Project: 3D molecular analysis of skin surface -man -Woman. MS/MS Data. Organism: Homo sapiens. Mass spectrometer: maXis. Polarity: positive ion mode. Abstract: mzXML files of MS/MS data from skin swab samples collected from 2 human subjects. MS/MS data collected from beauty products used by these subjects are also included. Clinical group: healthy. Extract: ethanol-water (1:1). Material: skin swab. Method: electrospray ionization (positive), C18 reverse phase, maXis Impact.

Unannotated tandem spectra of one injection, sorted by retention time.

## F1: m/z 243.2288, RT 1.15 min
{"moz": [99.0809, 139.1093, 150.9986, 155.0709, 160.9600, 183.0974, 186.9748, 188.9913, 200.9566, 201.1852, 206.1814, 206.9910, 226.9980, 227.0970, 227.1840, 229.1170, 241.1000, 241.1371, 243.2308],
 "int": [0.41, 0.33, 0.41, 0.38, 0.29, 1.00, 0.30, 0.42, 0.41, 0.33, 0.38, 0.36, 0.37, 0.38, 0.27, 0.44, 0.29, 0.26, 0.27]}

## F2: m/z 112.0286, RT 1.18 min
{"moz": [103.0182, 112.0282],
 "int": [0.80, 1.00]}

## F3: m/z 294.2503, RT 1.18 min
{"moz": [105.0340, 124.9894, 136.0745, 137.0187, 148.0563, 160.1323, 171.1770, 207.0512, 219.2038, 220.9251, 223.9320, 233.2264, 237.0258, 251.0401, 251.0937, 255.2251, 258.0991, 273.2009, 275.1651, 277.1197, 279.0612, 294.2542],
 "int": [0.52, 0.45, 0.51, 0.49, 0.65, 1.00, 0.40, 0.53, 0.45, 0.49, 0.41, 0.42, 0.45, 0.57, 0.50, 0.56, 0.48, 0.55, 0.45, 0.41, 0.48, 0.60]}

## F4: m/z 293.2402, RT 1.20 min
{"moz": [115.0531, 119.0842, 130.1232, 139.0367, 140.0500, 147.0410, 149.0801, 160.1318, 161.1495, 162.0629, 162.2124, 175.1922, 183.1034, 188.0705, 207.0598, 237.1147, 245.0720, 245.0938, 249.0763, 273.2076, 275.0595, 277.1263],
 "int": [0.31, 0.21, 0.27, 0.29, 0.25, 0.20, 0.19, 1.00, 0.17, 0.24, 0.21, 0.30, 0.20, 0.25, 0.22, 0.23, 0.15, 0.32, 0.26, 0.24, 0.24, 0.26]}

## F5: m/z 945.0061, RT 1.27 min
{"moz": [249.0918, 264.0350, 337.1227, 469.7428, 485.5534, 505.1935, 519.4509, 597.8914, 602.7141, 648.0226, 658.9459, 720.0010, 723.7977, 725.9035, 729.7372, 756.4942, 795.6569, 812.7864, 838.9120, 841.3406, 922.8858, 945.0060],
 "int": [0.81, 0.81, 0.39, 0.43, 0.62, 0.68, 0.93, 0.51, 0.52, 0.55, 0.52, 0.41, 0.38, 0.57, 0.42, 0.78, 0.30, 0.43, 0.52, 0.49, 0.33, 1.00]}

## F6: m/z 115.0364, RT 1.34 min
{"moz": [111.0892, 113.0931],
 "int": [1.00, 0.81]}

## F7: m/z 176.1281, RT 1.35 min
{"moz": [97.9864, 98.0633, 114.0901, 115.0743, 116.9759, 130.9987, 132.9719, 137.0606, 141.0952, 149.0581, 157.0898, 159.0767, 159.1018, 176.1255],
 "int": [0.32, 0.55, 0.37, 0.57, 0.93, 0.47, 1.00, 0.34, 0.41, 0.41, 0.63, 0.51, 0.48, 0.90]}

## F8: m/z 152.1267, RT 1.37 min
{"moz": [111.0178, 114.0943, 133.0087, 133.9652, 145.9328, 149.0144],
 "int": [1.00, 0.66, 0.62, 0.69, 0.21, 0.83]}

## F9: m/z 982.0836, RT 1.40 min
{"moz": [183.1034, 314.0672, 315.0838, 424.9270, 454.9538, 558.9583, 584.5598, 598.0135, 733.4251, 738.0461, 780.8611, 792.8865, 797.7865, 826.3301, 861.8019, 921.7985, 921.9896, 922.0152, 923.0497, 943.9822, 962.9815, 979.9783],
 "int": [0.47, 0.45, 0.34, 0.34, 0.32, 0.32, 0.30, 0.52, 0.51, 0.29, 0.28, 0.38, 0.48, 0.43, 0.34, 0.34, 1.00, 0.91, 0.30, 0.49, 0.41, 0.34]}

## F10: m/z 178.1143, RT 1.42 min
{"moz": [97.9707, 130.1209, 130.9974, 141.0834, 141.9547, 142.9025, 157.9971, 176.1291, 176.2210],
 "int": [0.49, 0.91, 0.74, 0.68, 0.40, 0.67, 0.54, 1.00, 0.21]}

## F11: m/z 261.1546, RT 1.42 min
{"moz": [112.9852, 130.0492, 130.0661, 130.9964, 132.1013, 154.0218, 155.0758, 198.1087, 199.0903, 203.2030, 219.1124, 223.0512, 225.1487, 227.1570, 227.1780, 235.1939, 243.1595, 244.1132, 247.0668, 254.9019, 259.1167],
 "int": [0.58, 0.15, 0.56, 0.50, 0.72, 0.50, 0.50, 1.00, 0.58, 0.33, 0.53, 0.76, 0.55, 0.56, 0.65, 0.53, 0.29, 0.55, 0.44, 0.33, 0.46]}

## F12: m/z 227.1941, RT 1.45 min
{"moz": [105.0319, 107.0815, 109.0969, 136.0721, 139.0366, 166.0497, 179.0620, 184.9853, 186.9612, 188.1277, 191.1755, 198.1283, 201.9820, 207.2086, 209.0865, 210.1960, 225.1106],
 "int": [0.68, 0.44, 0.46, 0.29, 0.63, 0.40, 0.36, 0.37, 0.54, 0.61, 0.45, 0.26, 0.46, 0.48, 0.55, 0.63, 1.00]}

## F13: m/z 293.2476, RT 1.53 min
{"moz": [100.0759, 113.0782, 123.0528, 139.0350, 142.1279, 147.0384, 153.0870, 158.1217, 160.1294, 161.0559, 161.1392, 166.0830, 179.0699, 189.8294, 228.9994, 231.0913, 233.0165, 233.0742, 235.0931, 273.2087, 291.0803, 293.2451],
 "int": [0.48, 0.48, 0.45, 0.93, 0.36, 0.45, 0.36, 0.39, 0.65, 0.42, 0.57, 0.39, 0.47, 0.42, 0.35, 0.37, 0.39, 0.39, 0.44, 0.66, 0.43, 1.00]}

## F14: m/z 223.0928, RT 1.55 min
{"moz": [96.9401, 97.0959, 97.9864, 110.9717, 115.0188, 128.9813, 130.9986, 153.0082, 154.9891, 156.9875, 159.0942, 177.0064, 182.9622, 189.1308, 192.0349, 194.1284, 197.1293, 200.9903, 203.1291, 204.0094, 221.0876, 223.0959],
 "int": [0.42, 0.49, 0.52, 0.40, 0.45, 0.46, 0.38, 0.46, 0.45, 0.60, 0.38, 0.50, 0.36, 0.32, 0.56, 0.60, 0.32, 0.37, 0.41, 0.31, 0.33, 1.00]}

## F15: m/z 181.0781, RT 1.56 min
{"moz": [97.9726, 137.0535, 140.0498, 141.0857, 141.9575, 179.1178, 181.0798],
 "int": [0.30, 0.27, 0.36, 0.13, 1.00, 0.44, 0.38]}

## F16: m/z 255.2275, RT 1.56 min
{"moz": [97.0626, 103.0727, 106.8633, 109.1010, 123.1161, 135.1195, 149.0508, 190.1010, 193.9926, 196.1079, 202.1828, 208.8217, 219.2007, 220.2125, 241.2080],
 "int": [0.26, 0.83, 1.00, 0.83, 0.59, 0.51, 0.58, 0.42, 0.67, 0.61, 0.29, 0.07, 0.64, 0.70, 0.65]}

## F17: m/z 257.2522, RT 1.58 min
{"moz": [99.0828, 101.0599, 103.0726, 111.0807, 117.0878, 127.1524, 133.0841, 139.1045, 141.1259, 151.1453, 186.9311, 197.0762, 198.0805, 208.1406, 213.1813, 218.9679, 219.2065, 222.9888, 223.0540, 225.9406, 237.2231, 239.1384],
 "int": [0.78, 0.71, 0.65, 0.62, 0.84, 0.60, 0.76, 1.00, 0.84, 0.89, 0.93, 0.62, 0.67, 0.96, 0.71, 0.58, 0.73, 0.98, 0.80, 0.64, 0.85, 0.87]}

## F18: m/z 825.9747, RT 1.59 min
{"moz": [281.1728, 317.1075, 345.3060, 414.2659, 419.9973, 444.8431, 491.5888, 492.9489, 502.1561, 514.0037, 578.8614, 615.1291, 642.9811, 646.8527, 712.0338, 736.8726, 758.7564, 780.0764, 787.7159, 799.0735, 822.0040, 825.9672],
 "int": [0.13, 0.33, 0.23, 0.36, 0.28, 0.24, 0.26, 0.18, 0.25, 0.53, 0.31, 0.26, 0.23, 0.31, 0.25, 0.26, 0.22, 0.32, 0.26, 0.11, 0.32, 1.00]}

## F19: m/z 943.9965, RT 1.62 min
{"moz": [251.8226, 295.1864, 306.9200, 415.0970, 445.0995, 541.8274, 542.8888, 570.9498, 612.1369, 622.9633, 699.0876, 731.9864, 750.7631, 800.8190, 828.8776, 840.9772, 870.5643, 926.5598, 930.3986, 943.9916],
 "int": [0.03, 0.11, 0.14, 0.19, 0.21, 0.13, 0.15, 0.12, 0.12, 0.14, 0.04, 0.15, 0.10, 0.12, 0.21, 0.06, 0.06, 0.10, 0.03, 1.00]}

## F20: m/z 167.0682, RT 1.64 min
{"moz": [126.9506, 141.1000, 143.9918, 144.9200, 149.9610, 165.0995],
 "int": [0.62, 0.71, 0.67, 0.79, 1.00, 0.76]}

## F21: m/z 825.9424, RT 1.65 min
{"moz": [132.9880, 213.0187, 263.9026, 270.9914, 316.8384, 345.9538, 357.9763, 391.9197, 433.9177, 447.9341, 450.9297, 471.9628, 472.8149, 521.1899, 538.3723, 618.8768, 635.2984, 671.4141, 682.2563, 723.8140, 726.0968, 823.1348],
 "int": [0.50, 0.83, 0.81, 0.83, 0.78, 0.78, 1.00, 0.80, 0.63, 0.52, 0.96, 0.61, 0.50, 0.50, 0.50, 0.72, 0.83, 0.78, 0.52, 0.67, 0.65, 0.72]}

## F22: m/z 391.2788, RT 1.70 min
{"moz": [90.0686, 113.1269, 149.0210, 199.0566, 233.0742, 241.0690, 288.1472, 313.2950, 316.9978, 333.1695, 348.8880, 353.0865, 359.0690, 364.8129, 375.2182, 389.2598],
 "int": [0.05, 0.45, 1.00, 0.08, 0.30, 0.26, 0.23, 0.41, 0.10, 0.30, 0.38, 0.23, 0.37, 0.21, 0.17, 0.38]}

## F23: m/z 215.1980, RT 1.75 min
{"moz": [104.0713, 104.1140, 125.9837, 144.0778, 174.9919, 175.9754, 177.0966, 177.1575, 182.0626, 184.1147, 193.1178, 204.0977, 213.1117],
 "int": [0.65, 0.22, 0.50, 0.39, 0.55, 0.47, 0.64, 1.00, 0.66, 0.70, 0.86, 0.18, 0.55]}

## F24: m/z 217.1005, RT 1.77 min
{"moz": [103.0485, 112.9873, 120.0788, 134.1012, 143.9464, 144.0754, 146.0170, 165.1021, 168.9940, 183.0979, 186.9367, 196.1275, 199.1268, 208.1235],
 "int": [0.27, 0.62, 0.91, 0.15, 0.49, 0.89, 1.00, 0.67, 0.96, 0.69, 0.45, 0.56, 0.96, 0.78]}

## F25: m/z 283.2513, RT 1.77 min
{"moz": [75.9714, 87.9309, 156.9801, 163.9788, 167.1414, 172.0686, 177.0012, 192.9822, 194.0094, 195.0586, 212.9781, 221.0425, 223.0958, 243.2346, 244.2360, 247.2451, 261.0425, 261.9404, 263.0916, 265.1520, 281.1029, 281.1263],
 "int": [0.62, 0.64, 0.76, 0.69, 0.71, 0.64, 0.67, 0.60, 0.67, 0.88, 0.84, 1.00, 0.93, 0.96, 0.79, 0.79, 0.53, 0.47, 0.47, 0.65, 0.55, 0.57]}

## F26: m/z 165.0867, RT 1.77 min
{"moz": [119.0841, 120.0853, 139.1070, 144.0587, 148.9682, 149.9646, 153.0920],
 "int": [0.66, 1.00, 0.64, 0.95, 0.23, 0.77, 0.91]}

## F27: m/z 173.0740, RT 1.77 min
{"moz": [117.0233, 126.0954, 131.0010, 142.9834, 153.1708, 155.0708, 173.0773],
 "int": [0.18, 0.30, 0.26, 0.37, 0.31, 0.42, 1.00]}

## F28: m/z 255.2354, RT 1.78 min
{"moz": [95.0845, 96.0437, 130.0505, 131.0010, 137.0606, 141.0220, 163.9380, 181.2042, 185.1477, 186.0343, 197.0763, 215.2000, 219.2067, 220.2186, 230.2178, 237.2150, 238.2192, 253.1034, 253.2269, 255.2325],
 "int": [0.57, 0.90, 0.80, 0.69, 0.87, 0.54, 0.64, 0.97, 0.67, 0.64, 0.34, 0.80, 0.61, 0.59, 0.59, 0.67, 0.46, 1.00, 0.49, 0.87]}

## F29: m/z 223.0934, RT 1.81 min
{"moz": [76.0790, 90.9804, 107.0136, 112.0288, 123.1162, 126.0552, 130.9975, 141.0002, 141.9569, 161.0963, 162.9838, 174.9709, 177.0886, 180.0166, 180.1315, 183.0064, 200.1335, 206.0642, 207.1399, 208.0345, 221.0315, 223.0957],
 "int": [0.33, 0.50, 0.32, 0.47, 0.36, 0.42, 0.44, 0.38, 0.68, 0.32, 0.50, 0.37, 0.36, 0.38, 0.41, 0.32, 0.35, 0.41, 0.34, 0.38, 0.45, 1.00]}

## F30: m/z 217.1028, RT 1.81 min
{"moz": [128.9814, 130.0664, 132.0784, 139.1070, 144.0826, 155.0708, 166.1677, 183.0990, 195.1726, 197.0791, 217.1030],
 "int": [0.16, 0.16, 0.19, 0.17, 0.19, 0.19, 0.03, 0.31, 0.18, 0.21, 1.00]}

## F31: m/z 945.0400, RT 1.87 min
{"moz": [110.0721, 264.9059, 281.0096, 370.3039, 393.0791, 458.8250, 461.0916, 482.4232, 501.1492, 518.0008, 526.9810, 595.6748, 621.1319, 643.8097, 646.6458, 653.9899, 697.8456, 720.4983, 745.4233, 774.2294, 858.0201, 890.8646],
 "int": [0.69, 1.00, 0.98, 0.54, 0.88, 0.54, 0.42, 0.10, 0.46, 0.77, 0.63, 0.83, 0.88, 0.58, 0.48, 0.73, 0.52, 0.60, 0.73, 0.56, 0.81, 0.35]}

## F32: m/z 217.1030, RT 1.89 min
{"moz": [95.0807, 96.0867, 103.0566, 112.0289, 124.0810, 124.1453, 130.0619, 135.1173, 136.9395, 139.0766, 144.0779, 146.9903, 174.9947, 182.0815, 183.1037, 184.0986, 192.9957, 199.0989, 199.1241, 199.2140, 200.1365, 217.1065],
 "int": [0.36, 0.44, 0.38, 0.37, 0.34, 0.07, 0.36, 0.52, 0.07, 0.38, 0.31, 0.18, 0.16, 0.28, 0.54, 0.22, 0.22, 0.41, 0.32, 0.16, 0.51, 1.00]}

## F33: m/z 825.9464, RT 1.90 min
{"moz": [248.9664, 361.0067, 397.6855, 399.3781, 403.1296, 423.1320, 437.6530, 463.0853, 469.9805, 501.1404, 532.0968, 540.0919, 542.0640, 562.9604, 573.0875, 674.0472, 678.7419, 684.8428, 702.7026, 730.9857, 822.0108, 825.9456],
 "int": [0.32, 0.28, 0.21, 0.23, 0.22, 0.23, 0.32, 0.22, 0.20, 0.44, 0.24, 0.35, 0.26, 0.19, 0.29, 0.31, 0.22, 0.24, 0.30, 0.26, 0.24, 1.00]}

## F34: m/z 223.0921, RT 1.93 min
{"moz": [118.8650, 120.0876, 133.0042, 136.9885, 137.0234, 139.0977, 139.9864, 141.9585, 159.0493, 162.1186, 165.0639, 167.0721, 176.0705, 182.9796, 189.0517, 195.1200, 206.0615, 209.0867, 209.1586, 221.0731, 221.1294, 223.0939],
 "int": [0.13, 0.10, 0.14, 0.15, 0.12, 0.12, 0.10, 0.24, 0.15, 0.17, 0.12, 0.16, 0.16, 0.12, 0.13, 0.13, 0.14, 0.10, 0.12, 0.10, 0.13, 1.00]}

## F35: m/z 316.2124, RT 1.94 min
{"moz": [95.0807, 107.0816, 116.0780, 140.0688, 144.0660, 151.0917, 182.9931, 198.0864, 199.1410, 207.1314, 214.0048, 219.0566, 225.2265, 227.0852, 227.1661, 229.2135, 245.0004, 255.0833, 258.0959, 279.1378, 293.0670, 316.2112],
 "int": [0.35, 0.42, 0.35, 0.54, 0.36, 0.32, 0.25, 0.38, 0.37, 0.40, 0.38, 0.29, 0.33, 0.39, 0.41, 0.35, 0.54, 0.49, 0.39, 0.32, 0.29, 1.00]}

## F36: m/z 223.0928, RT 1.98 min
{"moz": [97.9628, 103.0404, 120.0831, 121.1060, 129.0967, 135.0247, 155.0238, 162.1058, 167.1003, 200.0097, 200.0857, 205.0769, 206.1671, 213.9158, 221.0345, 223.0952],
 "int": [0.25, 0.24, 0.30, 0.36, 0.28, 0.39, 0.34, 0.37, 0.23, 0.19, 0.37, 0.30, 0.41, 0.03, 0.30, 1.00]}

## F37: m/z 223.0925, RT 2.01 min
{"moz": [139.0554, 139.9605, 141.9591, 149.0145, 163.1516, 175.0263, 179.1473, 188.9723, 190.0792, 193.0045, 198.1200, 204.1831, 205.0200, 206.1672, 207.0283, 207.0541, 207.1371, 208.0002, 215.0512, 221.0801, 223.0935],
 "int": [0.18, 0.05, 0.20, 0.19, 0.19, 0.13, 0.19, 0.17, 0.17, 0.17, 0.16, 0.04, 0.09, 0.14, 0.18, 0.17, 0.28, 0.18, 0.19, 0.36, 1.00]}

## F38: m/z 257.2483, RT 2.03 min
{"moz": [112.0268, 128.0428, 131.0010, 144.9967, 149.1359, 163.1389, 177.1257, 183.1061, 186.1185, 211.8208, 215.1971, 219.0035, 234.1303, 238.8832, 239.1140, 239.1509, 244.7978, 252.7711, 255.1189, 255.1912, 257.2453],
 "int": [0.75, 0.05, 0.36, 0.52, 0.61, 0.49, 0.63, 0.46, 0.66, 0.41, 0.40, 0.41, 0.41, 0.28, 1.00, 0.50, 0.65, 0.14, 0.61, 0.23, 0.37]}

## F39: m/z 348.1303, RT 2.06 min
{"moz": [103.0484, 109.8966, 110.0636, 139.0318, 144.9893, 153.0523, 154.0605, 155.1079, 170.0927, 185.0798, 186.0829, 187.0808, 217.1047, 229.0987, 240.0564, 259.0653, 262.0949, 289.1513, 309.0923, 329.1925, 339.6524, 346.1090],
 "int": [0.12, 0.20, 0.11, 0.13, 0.14, 0.35, 0.29, 0.10, 0.12, 1.00, 0.29, 0.11, 0.16, 0.10, 0.22, 0.14, 0.12, 0.15, 0.15, 0.16, 0.15, 0.12]}

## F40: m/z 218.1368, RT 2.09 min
{"moz": [128.9904, 145.1093, 159.1018, 174.9919, 183.1060, 183.1248, 195.1364, 201.0301, 211.1087],
 "int": [0.85, 0.85, 0.89, 0.72, 0.67, 0.61, 0.96, 1.00, 0.94]}

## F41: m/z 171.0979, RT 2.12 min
{"moz": [111.0199, 113.0613, 141.0573, 155.0708, 155.1130, 169.0511, 169.1231, 171.1002],
 "int": [0.22, 0.10, 0.19, 0.32, 0.21, 0.34, 0.24, 1.00]}

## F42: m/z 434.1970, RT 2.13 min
{"moz": [136.0697, 182.9579, 213.1436, 241.1308, 301.9092, 305.1339, 307.2547, 330.1648, 351.1071, 373.1246, 374.1188, 374.1488, 375.1257, 379.8975, 388.1345, 402.1030, 409.2422, 411.1125, 411.1811, 414.2945, 416.8505, 434.1995],
 "int": [0.37, 0.44, 0.30, 0.24, 0.30, 0.21, 0.33, 0.22, 0.24, 1.00, 0.33, 0.34, 0.27, 0.35, 0.26, 0.35, 0.24, 0.25, 0.27, 0.22, 0.41, 0.24]}

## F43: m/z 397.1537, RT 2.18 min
{"moz": [120.0766, 134.0344, 140.0714, 160.1253, 167.0752, 175.0868, 207.0597, 227.1274, 232.0849, 251.0905, 268.1616, 295.2070, 297.1903, 308.9947, 312.1654, 344.6927, 345.1279, 354.1570, 357.9877, 363.1538, 371.2274, 394.8804],
 "int": [0.72, 0.71, 0.74, 0.66, 0.85, 0.77, 0.84, 0.66, 0.80, 0.66, 0.66, 0.77, 0.66, 0.72, 0.66, 0.87, 0.72, 1.00, 0.72, 0.77, 0.74, 0.72]}

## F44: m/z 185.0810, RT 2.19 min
{"moz": [95.0108, 110.0323, 110.1221, 115.0551, 125.0570, 139.0577, 139.0859, 141.9583, 151.0720, 153.0560, 154.0594, 154.0786, 169.0898, 170.0545, 183.0979, 185.0831],
 "int": [0.23, 0.21, 0.07, 0.19, 0.44, 0.19, 0.13, 0.14, 0.21, 0.85, 0.38, 0.08, 0.22, 0.21, 0.22, 1.00]}

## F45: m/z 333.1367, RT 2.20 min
{"moz": [110.0678, 123.0433, 126.9573, 137.0572, 142.0804, 147.0602, 167.0691, 168.0768, 200.0829, 201.1230, 202.1206, 239.0739, 267.0773, 286.1642, 287.2459, 289.0568, 289.0906, 299.1491, 303.1273, 314.2117, 326.1701, 331.2072],
 "int": [0.42, 0.32, 0.37, 0.77, 0.38, 0.38, 1.00, 0.46, 0.38, 0.35, 0.34, 0.38, 0.44, 0.39, 0.36, 0.35, 0.55, 0.45, 0.79, 0.31, 0.38, 0.41]}

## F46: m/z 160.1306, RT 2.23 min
{"moz": [91.0297, 110.9235, 127.8649, 132.9949, 134.9946, 141.0479, 141.0928, 141.9571, 143.0690, 144.9535, 160.1321],
 "int": [0.52, 0.35, 0.46, 0.32, 0.52, 0.33, 0.50, 0.46, 0.33, 0.30, 1.00]}

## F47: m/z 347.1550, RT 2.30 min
{"moz": [107.0506, 108.9328, 119.9566, 125.0561, 153.0519, 154.0595, 170.9973, 183.0575, 185.0797, 186.0841, 187.1008, 211.0770, 219.0829, 235.0260, 246.1416, 268.0539, 275.1088, 282.1851, 305.1060, 309.3655, 311.1375, 345.2169],
 "int": [0.10, 0.10, 0.13, 0.09, 0.17, 0.17, 0.09, 0.09, 1.00, 0.15, 0.09, 0.10, 0.10, 0.10, 0.13, 0.09, 0.10, 0.09, 0.09, 0.09, 0.10, 0.18]}

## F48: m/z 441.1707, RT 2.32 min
{"moz": [130.0369, 139.0765, 140.0452, 167.0359, 182.0572, 193.9400, 217.1049, 225.1158, 237.0227, 261.0361, 276.9870, 309.0541, 349.1112, 361.1615, 362.3728, 367.0860, 399.8076, 425.0869, 435.6689, 439.2404, 439.6702, 441.1729],
 "int": [0.17, 0.16, 0.12, 0.18, 0.16, 0.17, 0.18, 0.17, 0.14, 0.18, 0.14, 0.28, 0.19, 0.21, 0.19, 0.12, 0.14, 0.17, 0.24, 0.19, 0.16, 1.00]}

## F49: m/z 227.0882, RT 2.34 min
{"moz": [109.0616, 112.0963, 125.0583, 126.9551, 130.0074, 135.0456, 137.0187, 155.0710, 156.0638, 165.0868, 165.1303, 170.0539, 179.0833, 181.0516, 197.1155, 207.0969, 207.1370, 209.0750, 209.1527, 209.1902, 225.1417, 227.0903],
 "int": [0.43, 0.44, 0.37, 0.42, 0.56, 0.51, 0.42, 1.00, 0.48, 0.54, 0.39, 0.51, 0.53, 0.39, 0.42, 0.44, 0.48, 0.41, 0.36, 0.35, 0.38, 0.40]}

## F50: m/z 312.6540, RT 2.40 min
{"moz": [105.9743, 130.9965, 132.0990, 146.0675, 165.0663, 176.0916, 194.0066, 212.1627, 222.9977, 241.0166, 273.0759, 279.2042, 286.0969, 291.1518, 294.1104, 294.3220, 308.1451, 308.8932, 310.1279, 310.1573, 310.7499, 311.0974],
 "int": [0.71, 0.86, 0.86, 0.70, 0.73, 0.73, 0.63, 0.67, 0.68, 0.68, 0.70, 0.84, 0.63, 0.95, 0.65, 0.75, 0.90, 1.00, 0.83, 0.75, 0.68, 0.76]}

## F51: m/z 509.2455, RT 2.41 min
{"moz": [131.0490, 137.0210, 147.0482, 200.0942, 200.2575, 204.0351, 208.0633, 217.0903, 251.1289, 293.1248, 305.0123, 322.1033, 323.1114, 323.1364, 347.1590, 360.1033, 420.0630, 437.1118, 451.4625, 464.6583, 506.8280, 507.7245],
 "int": [0.50, 0.47, 0.39, 0.41, 0.45, 0.44, 0.45, 0.48, 0.52, 0.55, 0.47, 0.38, 1.00, 0.39, 0.42, 0.47, 0.52, 0.53, 0.57, 0.43, 0.51, 0.50]}

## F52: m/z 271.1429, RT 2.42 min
{"moz": [136.9581, 153.0551, 158.9613, 195.1338, 207.1514, 209.0837, 209.1873, 213.1292, 221.1529, 229.2164, 235.2123, 242.1953, 245.0190, 247.8527, 251.2041, 251.2419, 252.0660, 255.1276, 265.1780, 269.1390, 269.1990, 269.2447],
 "int": [0.12, 0.42, 0.33, 0.44, 0.49, 0.28, 0.31, 0.38, 0.23, 0.46, 0.47, 0.46, 0.40, 0.25, 0.47, 0.86, 0.44, 0.47, 0.53, 1.00, 0.38, 0.59]}

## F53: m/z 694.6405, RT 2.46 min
{"moz": [155.0931, 212.8706, 221.0966, 225.1456, 230.0880, 247.1356, 293.2576, 305.1582, 357.6939, 361.1501, 404.1890, 409.1842, 427.0793, 439.1570, 447.1551, 542.2444, 574.0499, 580.7691, 607.5464, 690.6567, 693.1329, 694.6437],
 "int": [0.32, 0.33, 0.33, 0.32, 0.35, 0.36, 0.31, 0.31, 0.32, 0.38, 0.32, 0.53, 0.32, 0.33, 0.31, 0.37, 0.45, 0.32, 0.35, 0.35, 0.49, 1.00]}

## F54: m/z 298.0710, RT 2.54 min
{"moz": [110.0699, 145.0494, 150.0610, 153.0674, 157.0949, 169.0975, 169.1286, 181.0569, 206.1443, 212.0847, 216.1236, 217.0052, 237.0398, 239.2340, 242.1426, 252.2398, 257.2444, 258.2589, 285.1013, 292.3075, 294.7797, 295.3609],
 "int": [0.81, 1.00, 0.48, 0.61, 0.72, 0.58, 0.64, 0.84, 0.57, 0.78, 0.55, 0.70, 0.72, 0.66, 0.57, 0.51, 0.75, 0.61, 0.57, 0.84, 0.84, 0.94]}

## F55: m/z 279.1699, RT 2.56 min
{"moz": [120.0787, 124.9915, 129.0989, 144.0873, 163.1159, 167.1002, 171.9720, 187.0019, 188.0267, 193.0154, 195.1003, 198.0246, 205.0113, 207.0424, 219.0917, 224.1403, 240.1360, 242.1590, 260.1653, 277.0963, 277.1387],
 "int": [0.72, 0.78, 0.78, 0.63, 1.00, 0.78, 0.80, 0.67, 0.77, 0.65, 0.97, 0.43, 0.58, 0.18, 0.72, 0.85, 0.37, 0.55, 0.57, 0.52, 0.43]}

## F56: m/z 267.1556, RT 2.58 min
{"moz": [78.0077, 115.0359, 129.0990, 143.9250, 144.0874, 153.2004, 155.0833, 159.1119, 161.0989, 191.1040, 191.1893, 193.0818, 193.1897, 204.9828, 208.1120, 209.1124, 219.0211, 229.2133, 233.1229, 265.1029, 265.1424, 267.1542],
 "int": [0.19, 0.24, 0.17, 0.22, 0.22, 0.17, 0.21, 0.19, 0.26, 0.16, 0.24, 0.15, 0.24, 0.16, 0.20, 0.14, 0.20, 0.17, 0.19, 0.25, 0.57, 1.00]}

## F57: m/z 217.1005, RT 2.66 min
{"moz": [90.0601, 127.0673, 150.1000, 155.0709, 161.8450, 163.1160, 170.9843, 172.8554, 172.8763, 173.0674, 176.9483, 188.8819, 189.0324, 189.0900, 198.1815, 199.0960, 215.2613, 217.1009],
 "int": [0.33, 0.36, 0.39, 0.29, 0.10, 0.28, 0.33, 0.16, 0.35, 0.41, 0.24, 0.12, 0.39, 0.34, 0.25, 0.31, 0.31, 1.00]}

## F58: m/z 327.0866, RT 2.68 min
{"moz": [95.0127, 107.0527, 110.0729, 117.0642, 147.0437, 149.0241, 163.0371, 164.9308, 175.0352, 176.0519, 202.0074, 208.0230, 233.0469, 245.1061, 269.1629, 275.1253, 282.2887, 305.8017, 313.0696, 325.1177, 325.1594, 327.0849],
 "int": [0.24, 0.24, 0.33, 0.25, 0.30, 0.26, 0.27, 0.33, 0.46, 0.40, 0.26, 0.27, 0.27, 0.26, 0.25, 0.25, 0.27, 0.27, 0.27, 0.36, 0.54, 1.00]}

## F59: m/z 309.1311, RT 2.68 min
{"moz": [134.1104, 136.0744, 138.0760, 150.0926, 158.9889, 167.8626, 181.1292, 189.0077, 203.0753, 217.0374, 231.1307, 233.1229, 234.0963, 234.1359, 238.0564, 265.0677, 266.0569, 266.0862, 307.1111, 307.2198, 307.2896, 309.1285],
 "int": [0.36, 0.36, 0.30, 0.28, 0.28, 0.36, 0.23, 0.22, 0.23, 0.32, 0.28, 0.33, 0.24, 0.28, 0.25, 0.35, 0.26, 0.42, 0.31, 0.26, 0.24, 1.00]}

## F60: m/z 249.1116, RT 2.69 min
{"moz": [131.0845, 147.0482, 157.0684, 157.0828, 159.0863, 159.1270, 186.0778, 187.0756, 189.0844, 199.0735, 204.0817, 213.1126, 217.1020, 217.1529, 218.1355, 221.0819, 221.1158, 231.0994, 231.1240, 247.0888, 247.1670, 249.1120],
 "int": [0.06, 0.08, 0.06, 0.06, 0.08, 0.06, 0.07, 0.12, 0.06, 0.06, 0.09, 0.09, 0.06, 0.06, 0.06, 0.10, 0.08, 0.06, 0.14, 0.06, 0.07, 1.00]}
